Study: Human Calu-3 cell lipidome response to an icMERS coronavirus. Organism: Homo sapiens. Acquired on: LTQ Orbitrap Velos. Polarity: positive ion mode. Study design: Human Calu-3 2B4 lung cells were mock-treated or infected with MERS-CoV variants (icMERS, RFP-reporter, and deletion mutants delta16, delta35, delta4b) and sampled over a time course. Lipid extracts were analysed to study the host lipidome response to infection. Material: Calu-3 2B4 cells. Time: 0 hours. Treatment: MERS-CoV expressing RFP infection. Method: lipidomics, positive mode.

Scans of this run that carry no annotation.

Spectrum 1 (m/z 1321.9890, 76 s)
1. 1235.5077 / 22
2. 1236.6627 / 12
3. 1237.8163 / 19
4. 1300.7349 / 100

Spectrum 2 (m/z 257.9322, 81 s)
1. 56.9842 / 8
2. 99.0873 / 8
3. 142.1358 / 9
4. 153.1310 / 3
5. 167.0686 / 9
6. 183.1164 / 9
7. 195.2192 / 5
8. 197.0432 / 7
9. 198.1398 / 11
10. 199.0995 / 4
11. 201.0824 / 5
12. 212.2574 / 10
13. 216.9080 / 43
14. 223.1747 / 8
15. 230.0306 / 22
16. 230.9627 / 5
17. 239.1862 / 18
18. 240.2019 / 55
19. 241.1046 / 100

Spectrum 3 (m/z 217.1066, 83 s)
1. 111.0265 / 3
2. 112.9680 / 7
3. 129.0019 / 5
4. 129.9723 / 4
5. 135.1104 / 2
6. 147.0161 / 9
7. 151.0888 / 4
8. 155.1070 / 85
9. 157.0790 / 25
10. 158.1053 / 17
11. 159.2050 / 3
12. 161.1386 / 12
13. 173.0492 / 100
14. 174.9452 / 4
15. 175.8947 / 47
16. 183.1774 / 2
17. 189.2127 / 2
18. 194.2133 / 8
19. 199.0290 / 90

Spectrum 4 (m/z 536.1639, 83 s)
1. 98.9038 / 5
2. 100.9692 / 5
3. 128.9538 / 10
4. 147.0655 / 17
5. 149.0448 / 41
6. 186.9202 / 5
7. 221.0850 / 10
8. 223.0633 / 10
9. 265.3262 / 5
10. 281.0508 / 100
11. 299.0610 / 59
12. 326.9658 / 12
13. 341.0180 / 12
14. 344.9734 / 9
15. 346.8998 / 5
16. 415.0361 / 51
17. 417.2840 / 4
18. 447.7562 / 5

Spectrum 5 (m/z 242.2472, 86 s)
1. 81.0848 / 8
2. 96.1128 / 4
3. 101.0598 / 3
4. 109.0200 / 3
5. 115.0375 / 3
6. 124.0491 / 3
7. 125.0173 / 4
8. 151.9571 / 13
9. 153.0756 / 2
10. 156.8811 / 3
11. 184.7885 / 3
12. 187.0199 / 6
13. 197.0701 / 5
14. 197.9565 / 43
15. 200.9410 / 35
16. 202.0967 / 11
17. 206.0056 / 14
18. 207.2590 / 16
19. 210.0961 / 6
20. 214.1009 / 14
21. 224.1747 / 100
22. 225.1860 / 67

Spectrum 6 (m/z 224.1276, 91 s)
1. 60.0579 / 6
2. 78.9827 / 10
3. 111.0890 / 7
4. 112.0789 / 14
5. 121.0452 / 24
6. 136.0841 / 7
7. 148.0679 / 8
8. 149.0234 / 13
9. 163.9806 / 5
10. 165.1278 / 88
11. 176.9995 / 13
12. 178.1540 / 12
13. 182.0534 / 17
14. 189.1423 / 7
15. 196.1451 / 14
16. 198.8330 / 30
17. 204.8570 / 6
18. 206.1476 / 100
19. 207.2171 / 47
20. 211.1304 / 13
21. 224.1258 / 12

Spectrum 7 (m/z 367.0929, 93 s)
1. 154.0875 / 4
2. 163.1097 / 5
3. 173.1188 / 3
4. 179.0787 / 3
5. 184.1404 / 4
6. 195.0370 / 3
7. 205.0370 / 3
8. 281.9770 / 3
9. 283.0579 / 8
10. 300.8824 / 2
11. 304.9096 / 5
12. 306.9557 / 10
13. 308.9531 / 100
14. 320.2581 / 4
15. 321.1402 / 5
16. 322.9649 / 6
17. 324.7829 / 5
18. 332.3920 / 3
19. 339.4131 / 6
20. 340.0670 / 23
21. 349.2820 / 45
22. 350.3701 / 11

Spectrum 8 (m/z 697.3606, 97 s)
1. 323.4032 / 22
2. 350.1364 / 15
3. 512.3264 / 27
4. 557.3715 / 24
5. 595.8766 / 15
6. 610.5970 / 16
7. 612.0521 / 24
8. 612.9168 / 19
9. 618.0518 / 16
10. 635.0894 / 51
11. 637.7933 / 43
12. 652.9150 / 33
13. 654.0687 / 36
14. 655.4591 / 14
15. 660.1361 / 30
16. 665.8524 / 48
17. 670.8575 / 24
18. 675.9484 / 23
19. 679.6772 / 100
20. 681.0685 / 17
21. 689.4211 / 42
22. 691.2024 / 26

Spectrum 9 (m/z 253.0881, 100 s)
1. 97.0508 / 7
2. 107.0375 / 5
3. 111.0954 / 9
4. 133.1546 / 6
5. 137.1486 / 10
6. 141.0511 / 7
7. 153.1889 / 9
8. 169.0203 / 10
9. 177.1008 / 16
10. 189.1948 / 6
11. 193.1196 / 13
12. 195.1046 / 13
13. 196.2218 / 7
14. 197.1098 / 27
15. 207.2517 / 14
16. 209.0437 / 5
17. 211.2409 / 21
18. 211.9543 / 4
19. 217.0931 / 13
20. 225.1981 / 10
21. 235.1980 / 100
22. 236.1985 / 8

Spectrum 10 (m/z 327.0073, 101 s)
1. 127.1357 / 2
2. 133.0197 / 5
3. 174.9981 / 14
4. 177.1567 / 3
5. 178.2168 / 2
6. 186.8722 / 2
7. 245.0207 / 5
8. 250.9758 / 100
9. 253.1710 / 3
10. 264.2483 / 4
11. 266.9760 / 7
12. 269.2046 / 3
13. 282.0391 / 4
14. 283.2091 / 2
15. 285.3429 / 6
16. 286.2239 / 2
17. 309.1206 / 32

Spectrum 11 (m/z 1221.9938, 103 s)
1. 532.2835 / 31
2. 1059.6478 / 77
3. 1177.8083 / 35
4. 1179.6550 / 39
5. 1191.2203 / 55
6. 1192.0934 / 100
7. 1193.8661 / 87
8. 1198.2273 / 87
9. 1200.1252 / 61
10. 1204.0399 / 49

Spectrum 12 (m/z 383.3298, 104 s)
1. 139.0244 / 8
2. 147.0295 / 13
3. 191.2455 / 12
4. 211.0609 / 10
5. 239.1445 / 13
6. 268.9051 / 8
7. 300.9813 / 11
8. 320.8617 / 19
9. 323.0069 / 46
10. 324.8982 / 12
11. 326.1859 / 8
12. 327.1523 / 29
13. 331.8198 / 11
14. 339.1458 / 31
15. 339.9512 / 19
16. 340.8608 / 9
17. 344.9377 / 9
18. 355.3570 / 18
19. 356.8827 / 11
20. 365.2398 / 100
21. 366.0789 / 33
22. 366.7214 / 11

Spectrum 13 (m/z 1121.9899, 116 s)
1. 496.2407 / 29
2. 645.6609 / 9
3. 672.4449 / 31
4. 820.5751 / 22
5. 860.6116 / 24
6. 894.5556 / 24
7. 909.9290 / 23
8. 991.8284 / 34
9. 1002.5129 / 25
10. 1037.0664 / 12
11. 1040.0684 / 24
12. 1042.6470 / 100
13. 1103.6465 / 37
14. 1104.5962 / 30

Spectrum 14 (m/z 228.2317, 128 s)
1. 88.1199 / 31
2. 89.0637 / 10
3. 98.1319 / 32
4. 101.0164 / 14
5. 109.0832 / 24
6. 114.0450 / 11
7. 116.0818 / 8
8. 118.8600 / 10
9. 121.0480 / 12
10. 127.0952 / 14
11. 128.0624 / 15
12. 144.1802 / 7
13. 146.0586 / 8
14. 154.0745 / 8
15. 165.0440 / 4
16. 168.0291 / 15
17. 169.1216 / 58
18. 175.2028 / 30
19. 177.2256 / 9
20. 192.1386 / 5
21. 210.2560 / 53
22. 211.2696 / 100

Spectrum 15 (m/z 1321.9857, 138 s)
1. 1020.2542 / 100
2. 1304.0150 / 29

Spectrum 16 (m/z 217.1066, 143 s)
1. 101.0989 / 3
2. 111.0401 / 16
3. 113.9990 / 2
4. 155.0552 / 89
5. 157.0893 / 39
6. 157.9962 / 9
7. 161.1658 / 7
8. 171.1494 / 4
9. 173.0769 / 94
10. 173.9048 / 7
11. 176.1147 / 41
12. 199.0265 / 100
13. 200.1196 / 8

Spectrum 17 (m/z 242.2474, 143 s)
1. 59.9987 / 5
2. 71.0856 / 4
3. 86.1104 / 6
4. 114.1223 / 11
5. 130.0280 / 5
6. 139.1332 / 6
7. 140.1720 / 6
8. 143.9875 / 10
9. 151.0715 / 4
10. 155.0124 / 8
11. 157.0774 / 16
12. 170.8474 / 4
13. 183.1292 / 7
14. 196.2141 / 17
15. 199.1637 / 19
16. 201.0144 / 35
17. 201.8668 / 13
18. 207.2065 / 33
19. 214.1740 / 12
20. 224.1566 / 90
21. 225.1671 / 100
22. 226.1735 / 8

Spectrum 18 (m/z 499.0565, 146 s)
1. 247.1030 / 14
2. 295.2394 / 21
3. 316.9001 / 12
4. 339.3525 / 16
5. 361.3575 / 12
6. 366.1534 / 24
7. 381.3453 / 36
8. 393.0504 / 16
9. 395.1228 / 12
10. 401.0892 / 14
11. 408.9223 / 20
12. 416.9723 / 39
13. 424.1046 / 33
14. 437.5359 / 12
15. 439.0390 / 82
16. 454.9644 / 35
17. 463.2268 / 24
18. 473.0714 / 24
19. 480.7581 / 100
20. 481.3646 / 29
21. 482.3611 / 21
22. 490.0506 / 28

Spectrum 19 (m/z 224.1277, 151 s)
1. 58.0306 / 28
2. 107.9640 / 9
3. 121.0584 / 17
4. 130.1731 / 6
5. 135.9417 / 15
6. 141.9704 / 24
7. 153.0686 / 14
8. 164.1059 / 36
9. 165.2005 / 67
10. 165.8666 / 12
11. 171.0977 / 4
12. 177.2005 / 28
13. 178.0215 / 8
14. 179.2243 / 16
15. 179.9444 / 9
16. 181.9477 / 18
17. 189.2151 / 9
18. 196.1626 / 24
19. 196.7935 / 6
20. 206.1313 / 100
21. 207.9762 / 34
22. 209.9370 / 14

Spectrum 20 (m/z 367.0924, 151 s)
1. 97.0557 / 3
2. 117.0030 / 5
3. 122.9946 / 6
4. 164.8539 / 2
5. 167.1741 / 3
6. 175.1914 / 4
7. 177.1553 / 4
8. 206.1355 / 2
9. 268.9394 / 4
10. 295.1108 / 4
11. 307.1021 / 12
12. 309.0089 / 100
13. 310.1728 / 4
14. 322.9994 / 12
15. 325.0244 / 3
16. 325.9287 / 6
17. 331.3585 / 6
18. 340.0816 / 35
19. 340.9933 / 3
20. 341.9536 / 3
21. 349.1932 / 42
22. 349.9968 / 5

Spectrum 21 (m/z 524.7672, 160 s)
1. 284.8220 / 14
2. 317.9846 / 8
3. 331.1396 / 10
4. 337.2677 / 11
5. 353.0085 / 13
6. 366.0730 / 43
7. 379.3716 / 8
8. 389.3031 / 9
9. 404.9538 / 30
10. 426.8950 / 56
11. 479.4811 / 8
12. 491.5689 / 12
13. 493.3137 / 12
14. 497.8268 / 8
15. 506.6773 / 50
16. 507.4616 / 78
17. 508.3125 / 35
18. 513.0080 / 10
19. 515.8721 / 100
20. 516.6754 / 64
21. 518.3264 / 21
22. 522.4555 / 8

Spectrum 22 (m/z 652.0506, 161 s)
1. 369.0849 / 20
2. 409.4381 / 7
3. 449.0290 / 57
4. 453.8316 / 13
5. 480.0757 / 18
6. 523.0999 / 8
7. 529.2310 / 11
8. 532.3314 / 27
9. 544.9183 / 11
10. 554.1782 / 36
11. 555.1821 / 19
12. 564.4325 / 9
13. 567.2675 / 16
14. 580.6294 / 10
15. 591.5098 / 12
16. 609.4287 / 8
17. 616.4989 / 7
18. 617.4272 / 15
19. 634.5130 / 36
20. 635.5208 / 100
21. 637.4471 / 11
22. 648.4170 / 16

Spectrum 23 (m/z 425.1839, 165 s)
1. 105.0333 / 15
2. 154.8528 / 10
3. 160.0423 / 100
4. 208.0968 / 16
5. 217.0652 / 11
6. 271.7043 / 9
7. 285.1506 / 10
8. 303.3257 / 8
9. 313.2723 / 8
10. 335.1053 / 33
11. 367.1289 / 31
12. 406.2249 / 12

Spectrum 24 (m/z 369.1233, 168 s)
1. 113.9906 / 5
2. 114.9513 / 2
3. 159.9669 / 100
4. 160.9553 / 67
5. 161.9395 / 40
6. 208.0266 / 18
7. 209.0361 / 19
8. 231.9968 / 4
9. 233.0069 / 5
10. 234.0077 / 3
11. 335.1466 / 2
12. 336.0997 / 22
13. 337.0810 / 9

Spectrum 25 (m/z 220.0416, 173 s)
1. 89.9459 / 18
2. 100.9736 / 4
3. 164.1216 / 2
4. 176.2115 / 3
5. 178.0446 / 2
6. 184.0630 / 5
7. 191.9658 / 3
8. 201.9982 / 100
9. 203.0403 / 4

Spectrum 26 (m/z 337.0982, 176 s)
1. 160.0087 / 4
2. 161.0031 / 5
3. 162.0721 / 13
4. 163.0666 / 2
5. 175.9998 / 12
6. 177.0676 / 2
7. 203.0894 / 2
8. 217.0877 / 16
9. 218.0877 / 15
10. 218.9958 / 100
11. 220.0162 / 2
12. 222.0711 / 8
13. 235.1510 / 8
14. 257.1555 / 3
15. 281.2303 / 2
16. 288.2191 / 6
17. 291.2147 / 7
18. 293.2653 / 3
19. 295.1349 / 2
20. 301.3070 / 3
21. 319.1136 / 53
22. 320.1213 / 5

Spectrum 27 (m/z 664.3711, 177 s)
1. 552.3845 / 3
2. 607.7315 / 2
3. 608.4744 / 17
4. 629.4481 / 38
5. 646.5482 / 9
6. 647.4427 / 100

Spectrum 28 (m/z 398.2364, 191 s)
1. 99.0024 / 9
2. 132.9995 / 19
3. 177.0961 / 11
4. 184.0408 / 9
5. 235.2197 / 9
6. 239.2174 / 10
7. 257.1970 / 17
8. 279.2272 / 14
9. 295.2175 / 11
10. 301.2360 / 12
11. 323.2255 / 12
12. 329.1017 / 12
13. 338.2231 / 9
14. 345.3058 / 11
15. 353.1654 / 11
16. 354.3077 / 14
17. 362.3658 / 15
18. 363.2346 / 55
19. 366.1715 / 8
20. 370.1971 / 7
21. 380.1462 / 100
22. 381.1566 / 74

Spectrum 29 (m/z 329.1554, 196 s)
1. 98.9839 / 2
2. 123.0415 / 17
3. 125.0207 / 3
4. 137.0572 / 20
5. 138.0650 / 4
6. 139.0729 / 1
7. 164.9203 / 2
8. 165.0519 / 2
9. 176.0405 / 1
10. 181.0832 / 20
11. 183.0624 / 18
12. 195.0989 / 13
13. 197.0781 / 24
14. 197.1142 / 3
15. 237.1094 / 2
16. 239.0889 / 2
17. 247.0914 / 5
18. 255.1199 / 55
19. 255.1569 / 2
20. 299.1091 / 1
21. 329.1565 / 100

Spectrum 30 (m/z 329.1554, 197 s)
1. 95.0516 / 3
2. 122.9748 / 15
3. 136.9648 / 30
4. 138.0437 / 4
5. 152.0574 / 2
6. 164.9623 / 3
7. 181.0225 / 20
8. 183.0227 / 20
9. 195.0448 / 29
10. 197.0456 / 34
11. 237.0598 / 4
12. 239.0260 / 5
13. 247.0229 / 8
14. 250.9587 / 3
15. 252.9648 / 4
16. 255.0996 / 100
17. 269.1110 / 4
18. 311.1685 / 2

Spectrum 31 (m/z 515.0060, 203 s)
1. 171.1651 / 17
2. 267.2135 / 24
3. 325.2871 / 24
4. 375.9961 / 15
5. 376.9754 / 25
6. 378.2015 / 21
7. 383.3196 / 37
8. 385.4192 / 14
9. 400.9335 / 15
10. 427.2259 / 21
11. 430.1008 / 23
12. 441.3232 / 27
13. 451.5088 / 19
14. 455.2788 / 24
15. 469.2151 / 13
16. 471.0009 / 21
17. 475.3872 / 14
18. 481.2072 / 15
19. 484.3037 / 43
20. 497.2423 / 100
21. 498.2849 / 23
22. 505.9663 / 21

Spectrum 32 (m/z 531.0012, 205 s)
1. 171.1917 / 21
2. 267.2208 / 14
3. 275.2705 / 13
4. 280.1318 / 18
5. 325.2573 / 21
6. 327.3513 / 27
7. 337.2713 / 15
8. 387.3047 / 22
9. 399.3621 / 18
10. 411.1612 / 78
11. 415.2349 / 23
12. 443.3235 / 86
13. 446.0969 / 37
14. 457.2775 / 38
15. 468.4264 / 16
16. 471.2455 / 18
17. 473.4146 / 19
18. 487.1519 / 37
19. 500.8448 / 25
20. 509.4614 / 48
21. 513.3489 / 100
22. 522.1982 / 24

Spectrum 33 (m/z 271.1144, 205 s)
1. 91.1092 / 3
2. 114.9346 / 2
3. 123.0413 / 15
4. 125.0210 / 7
5. 128.9534 / 48
6. 137.0576 / 11
7. 140.1436 / 5
8. 160.0344 / 5
9. 168.9440 / 3
10. 197.0781 / 44
11. 271.1146 / 100

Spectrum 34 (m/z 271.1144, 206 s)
1. 122.9934 / 15
2. 125.0013 / 5
3. 128.9464 / 3
4. 137.0738 / 27
5. 139.0027 / 7
6. 140.0401 / 11
7. 160.0431 / 9
8. 167.1107 / 5
9. 169.0846 / 7
10. 175.1483 / 3
11. 179.2136 / 3
12. 197.0593 / 100
13. 197.9851 / 5
14. 211.1937 / 3
15. 213.0527 / 3
16. 214.0858 / 3
17. 215.1070 / 4
18. 225.1459 / 15
19. 227.2099 / 3
20. 239.2390 / 8
21. 253.1857 / 20
22. 254.1194 / 15

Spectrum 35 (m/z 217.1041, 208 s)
1. 83.0615 / 17
2. 98.0844 / 45
3. 101.0427 / 5
4. 111.0155 / 13
5. 113.0836 / 17
6. 129.0913 / 9
7. 133.0759 / 4
8. 135.1418 / 4
9. 138.1230 / 21
10. 139.9018 / 4
11. 153.1215 / 5
12. 154.1767 / 4
13. 155.1212 / 100
14. 156.1161 / 27
15. 157.1362 / 9
16. 172.1718 / 10
17. 173.1093 / 71
18. 185.1632 / 8
19. 186.0821 / 4
20. 187.1799 / 33
21. 199.1393 / 84
22. 200.1829 / 12

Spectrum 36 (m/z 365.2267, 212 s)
1. 109.9131 / 14
2. 162.0512 / 18
3. 185.0415 / 54
4. 203.0523 / 100
5. 220.7617 / 13
6. 226.0461 / 26
7. 242.7419 / 18
8. 284.8693 / 41
9. 304.8651 / 32
10. 321.9359 / 18

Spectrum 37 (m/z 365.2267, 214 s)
1. 119.0773 / 6
2. 184.9195 / 100
3. 203.0338 / 42
4. 211.9436 / 5
5. 218.0451 / 11
6. 219.0249 / 10
7. 226.0442 / 7
8. 235.2469 / 6
9. 241.0576 / 9
10. 250.0113 / 4
11. 266.8296 / 6
12. 276.1046 / 11
13. 301.9656 / 12
14. 303.2629 / 5
15. 304.9484 / 8
16. 324.1531 / 11
17. 329.3927 / 6
18. 333.0752 / 24
19. 337.2612 / 6
20. 347.0948 / 67
21. 348.1154 / 17
22. 358.1852 / 10

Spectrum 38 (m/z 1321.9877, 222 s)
1. 90.9982 / 5
2. 105.9719 / 4
3. 118.1027 / 5
4. 146.1378 / 5
5. 151.8160 / 4
6. 258.9958 / 5
7. 260.9643 / 5
8. 283.7416 / 4
9. 296.3205 / 6
10. 341.2932 / 4
11. 392.6891 / 5
12. 751.9644 / 5
13. 825.6215 / 5
14. 845.1119 / 5
15. 877.9604 / 11
16. 905.5632 / 5
17. 940.7033 / 5
18. 977.9619 / 6
19. 987.1648 / 5
20. 1189.9486 / 13
21. 1321.9806 / 100

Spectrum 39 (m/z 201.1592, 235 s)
1. 74.0070 / 100
2. 84.0639 / 2
3. 100.0236 / 3
4. 101.9689 / 14
5. 111.9575 / 4
6. 123.0031 / 16
7. 138.0416 / 69
8. 145.1254 / 6
9. 155.1244 / 4
10. 156.0695 / 40
11. 159.8521 / 3
12. 168.1080 / 28
13. 171.0223 / 10
14. 173.1104 / 16
15. 183.0551 / 15
16. 184.0175 / 12

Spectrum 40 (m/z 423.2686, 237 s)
1. 100.0589 / 9
2. 136.9878 / 7
3. 157.1934 / 6
4. 191.0730 / 9
5. 195.1781 / 8
6. 206.0944 / 6
7. 211.0326 / 6
8. 270.1986 / 14
9. 303.1552 / 17
10. 329.2892 / 26
11. 335.2411 / 25
12. 338.1994 / 10
13. 347.3063 / 11
14. 349.2958 / 12
15. 352.1524 / 7
16. 363.2787 / 30
17. 365.2790 / 21
18. 381.1186 / 10
19. 391.2873 / 10
20. 405.1925 / 100
21. 405.9435 / 33
22. 414.6823 / 18

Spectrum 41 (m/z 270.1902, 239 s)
1. 166.1698 / 3
2. 180.1490 / 36
3. 182.1175 / 4
4. 196.1285 / 2
5. 252.2235 / 19
6. 253.2039 / 100
7. 255.2539 / 6

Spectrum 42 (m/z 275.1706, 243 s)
1. 128.9535 / 100
2. 140.1423 / 29
3. 149.8152 / 20
4. 162.8125 / 21
5. 168.9349 / 20
6. 240.0050 / 17

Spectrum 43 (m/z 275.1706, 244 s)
1. 59.0066 / 100
2. 164.9699 / 2
3. 187.1885 / 6
4. 197.1750 / 2
5. 215.1090 / 10
6. 217.1906 / 4
7. 231.1237 / 2
8. 239.1971 / 3
9. 240.1775 / 10
10. 243.1893 / 4
11. 247.1686 / 3
12. 257.2727 / 17
13. 258.1425 / 30

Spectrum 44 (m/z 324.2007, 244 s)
1. 94.0322 / 17
2. 140.1434 / 100
3. 141.1464 / 27
4. 149.1765 / 19
5. 181.0819 / 23
6. 183.8695 / 23
7. 203.1272 / 22
8. 244.9170 / 22
9. 266.2619 / 22
10. 267.0820 / 23
11. 267.1205 / 57

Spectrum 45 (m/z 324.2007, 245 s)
1. 140.0424 / 31
2. 193.1095 / 28
3. 194.1821 / 8
4. 207.1510 / 9
5. 237.1603 / 21
6. 239.1572 / 20
7. 240.1209 / 69
8. 247.3089 / 11
9. 250.0920 / 10
10. 251.2560 / 31
11. 264.2491 / 9
12. 265.1945 / 26
13. 266.3211 / 17
14. 267.2909 / 28
15. 279.2580 / 8
16. 282.9115 / 11
17. 289.2263 / 16
18. 292.2479 / 22
19. 294.1444 / 10
20. 306.1998 / 100
21. 307.2260 / 84
22. 309.1841 / 17

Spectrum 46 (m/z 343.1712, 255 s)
1. 122.9623 / 15
2. 137.0044 / 9
3. 137.9881 / 4
4. 139.0642 / 4
5. 181.0586 / 16
6. 183.0872 / 15
7. 195.0887 / 19
8. 197.1687 / 18
9. 211.1336 / 24
10. 225.1898 / 4
11. 237.1992 / 6
12. 240.2753 / 5
13. 251.2176 / 7
14. 253.1730 / 7
15. 255.1493 / 100
16. 269.1650 / 22
17. 283.2967 / 7
18. 285.2059 / 5
19. 296.2452 / 6
20. 298.2400 / 3
21. 311.3780 / 5
22. 325.3779 / 10

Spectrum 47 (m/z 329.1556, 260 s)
1. 95.0827 / 2
2. 122.9888 / 14
3. 124.9903 / 2
4. 137.0076 / 28
5. 138.0203 / 5
6. 139.0402 / 5
7. 152.0732 / 2
8. 165.0538 / 3
9. 181.0744 / 20
10. 183.0236 / 25
11. 195.0784 / 21
12. 197.0749 / 46
13. 211.1327 / 3
14. 237.1051 / 5
15. 239.1312 / 6
16. 251.0197 / 4
17. 253.0713 / 6
18. 255.1726 / 100
19. 269.1902 / 10
20. 311.2298 / 6

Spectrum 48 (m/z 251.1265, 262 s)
1. 123.0802 / 4
2. 140.1434 / 2
3. 149.0595 / 39
4. 167.1064 / 3
5. 193.0833 / 14
6. 205.1221 / 67
7. 233.1169 / 100
8. 251.1253 / 57

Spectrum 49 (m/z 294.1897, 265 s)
1. 102.1005 / 16
2. 112.0854 / 16
3. 119.9078 / 17
4. 168.8071 / 16
5. 189.8972 / 20
6. 236.1047 / 100
7. 262.8217 / 15

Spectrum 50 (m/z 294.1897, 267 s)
1. 121.0000 / 6
2. 123.0518 / 18
3. 131.0139 / 22
4. 145.0203 / 8
5. 175.0167 / 9
6. 176.0330 / 7
7. 180.0877 / 7
8. 213.1163 / 10
9. 220.2099 / 9
10. 221.1002 / 7
11. 222.1739 / 9
12. 231.0121 / 21
13. 236.0508 / 100
14. 237.0529 / 10
15. 241.2388 / 7
16. 248.1276 / 6
17. 249.1939 / 24
18. 252.2486 / 9
19. 257.9885 / 12
20. 262.2475 / 9
21. 276.1037 / 83
22. 277.2334 / 54

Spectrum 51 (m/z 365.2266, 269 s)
1. 97.0952 / 7
2. 123.0669 / 17
3. 126.9735 / 10
4. 179.0999 / 10
5. 181.2213 / 6
6. 185.0166 / 8
7. 207.1947 / 8
8. 233.0327 / 13
9. 265.1921 / 16
10. 277.1902 / 25
11. 281.2118 / 22
12. 301.0240 / 6
13. 303.1464 / 6
14. 305.1450 / 33
15. 307.1636 / 37
16. 308.1698 / 8
17. 320.2482 / 12
18. 321.2289 / 8
19. 322.1230 / 7
20. 333.1841 / 8
21. 347.2345 / 100
22. 348.2793 / 8

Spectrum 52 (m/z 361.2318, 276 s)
1. 91.0538 / 34
2. 92.0569 / 17
3. 123.0413 / 79
4. 137.0571 / 66
5. 139.0729 / 55
6. 153.0879 / 13
7. 155.0678 / 56
8. 181.0838 / 22
9. 183.0624 / 15
10. 193.7673 / 12
11. 195.0988 / 26
12. 197.0785 / 99
13. 211.0931 / 37
14. 213.1089 / 74
15. 229.1038 / 33
16. 242.1895 / 13
17. 255.1198 / 100
18. 269.1344 / 49
19. 271.1144 / 35
20. 287.1458 / 43
21. 307.3747 / 12
22. 329.1535 / 20

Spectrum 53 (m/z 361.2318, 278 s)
1. 122.9526 / 59
2. 137.0197 / 37
3. 155.0239 / 37
4. 163.1084 / 20
5. 179.2088 / 20
6. 195.2032 / 34
7. 197.0095 / 52
8. 211.1355 / 63
9. 213.1003 / 33
10. 229.0888 / 34
11. 248.0952 / 19
12. 255.1871 / 63
13. 259.3125 / 18
14. 269.1926 / 83
15. 271.0312 / 62
16. 284.9047 / 25
17. 287.0963 / 70
18. 303.0497 / 33
19. 327.2274 / 31
20. 329.2144 / 25
21. 343.2384 / 100
22. 344.1745 / 33

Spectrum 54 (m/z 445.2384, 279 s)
1. 123.0472 / 6
2. 136.9458 / 11
3. 138.9744 / 4
4. 181.0266 / 28
5. 183.0191 / 5
6. 195.0165 / 69
7. 197.0524 / 6
8. 237.1152 / 10
9. 239.0743 / 15
10. 253.1030 / 56
11. 255.0992 / 14
12. 297.1074 / 7
13. 311.1733 / 36
14. 313.1344 / 53
15. 329.1952 / 7
16. 355.2637 / 4
17. 371.1951 / 100
18. 385.2877 / 35
19. 427.1153 / 9
20. 428.4658 / 7
21. 429.1302 / 39
22. 436.7144 / 4

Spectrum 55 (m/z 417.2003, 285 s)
1. 119.0125 / 9
2. 120.0912 / 9
3. 123.0413 / 90
4. 128.9528 / 25
5. 137.0565 / 32
6. 181.0831 / 41
7. 195.0991 / 35
8. 197.0781 / 58
9. 197.1123 / 16
10. 211.0928 / 52
11. 212.9508 / 13
12. 213.1088 / 12
13. 255.1195 / 96
14. 269.1346 / 37
15. 288.1222 / 11
16. 311.1461 / 13
17. 329.1567 / 100
18. 343.1740 / 21
19. 367.0805 / 11
20. 385.1825 / 17

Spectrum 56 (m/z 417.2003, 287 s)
1. 122.9963 / 12
2. 195.0675 / 22
3. 196.0629 / 8
4. 197.0467 / 20
5. 211.1247 / 39
6. 213.1859 / 12
7. 227.0799 / 7
8. 229.1081 / 9
9. 255.1139 / 22
10. 269.2040 / 27
11. 271.1577 / 13
12. 285.1252 / 25
13. 297.1788 / 7
14. 327.2498 / 17
15. 329.1553 / 100
16. 343.2139 / 36
17. 357.2825 / 10
18. 359.3334 / 14
19. 369.3488 / 15
20. 371.1084 / 8
21. 385.3046 / 10
22. 399.1833 / 49

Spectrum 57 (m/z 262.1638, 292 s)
1. 113.1380 / 23
2. 126.9773 / 21
3. 149.0183 / 15
4. 162.9580 / 6
5. 164.0488 / 7
6. 169.0725 / 5
7. 170.2049 / 6
8. 185.0448 / 20
9. 188.2077 / 8
10. 195.1560 / 7
11. 203.1069 / 10
12. 204.1888 / 9
13. 209.0329 / 19
14. 216.1927 / 9
15. 217.1712 / 13
16. 218.1394 / 11
17. 227.0439 / 100
18. 230.1473 / 6
19. 234.2105 / 29
20. 244.1193 / 66
21. 245.2282 / 58
22. 247.1934 / 12

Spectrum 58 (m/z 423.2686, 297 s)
1. 123.0559 / 9
2. 157.1103 / 7
3. 180.9709 / 8
4. 213.1510 / 7
5. 215.1140 / 18
6. 235.1312 / 6
7. 291.1497 / 6
8. 292.2954 / 5
9. 295.3545 / 8
10. 309.2160 / 6
11. 311.1991 / 7
12. 329.3519 / 17
13. 335.2414 / 9
14. 347.2146 / 100
15. 349.2618 / 10
16. 363.2300 / 27
17. 365.3025 / 54
18. 378.3633 / 9
19. 379.1874 / 5
20. 405.2009 / 63
21. 406.2272 / 11
22. 414.9538 / 18

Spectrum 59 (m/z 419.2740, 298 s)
1. 127.0722 / 53
2. 195.1193 / 52
3. 211.1275 / 50
4. 255.1298 / 52
5. 269.1925 / 35
6. 271.2304 / 45
7. 275.0556 / 60
8. 287.1344 / 28
9. 292.1832 / 34
10. 293.1844 / 28
11. 320.2846 / 45
12. 327.2041 / 50
13. 334.7582 / 27
14. 345.3226 / 50
15. 359.1767 / 37
16. 361.2264 / 30
17. 363.1954 / 30
18. 374.4301 / 35
19. 383.3122 / 27
20. 387.3325 / 34
21. 401.2663 / 100
22. 402.2647 / 35

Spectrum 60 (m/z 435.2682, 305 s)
1. 285.1204 / 12
2. 315.3257 / 9
3. 320.7368 / 18
4. 322.9535 / 28
5. 324.9941 / 15
6. 333.2084 / 12
7. 345.2055 / 12
8. 348.3239 / 10
9. 349.8340 / 11
10. 351.1321 / 40
11. 372.2828 / 19
12. 375.1397 / 14
13. 376.3198 / 9
14. 377.3017 / 23
15. 379.0802 / 15
16. 389.3564 / 33
17. 390.1477 / 11
18. 400.2731 / 8
19. 403.3047 / 11
20. 405.2593 / 20
21. 417.3246 / 100
22. 418.3221 / 29
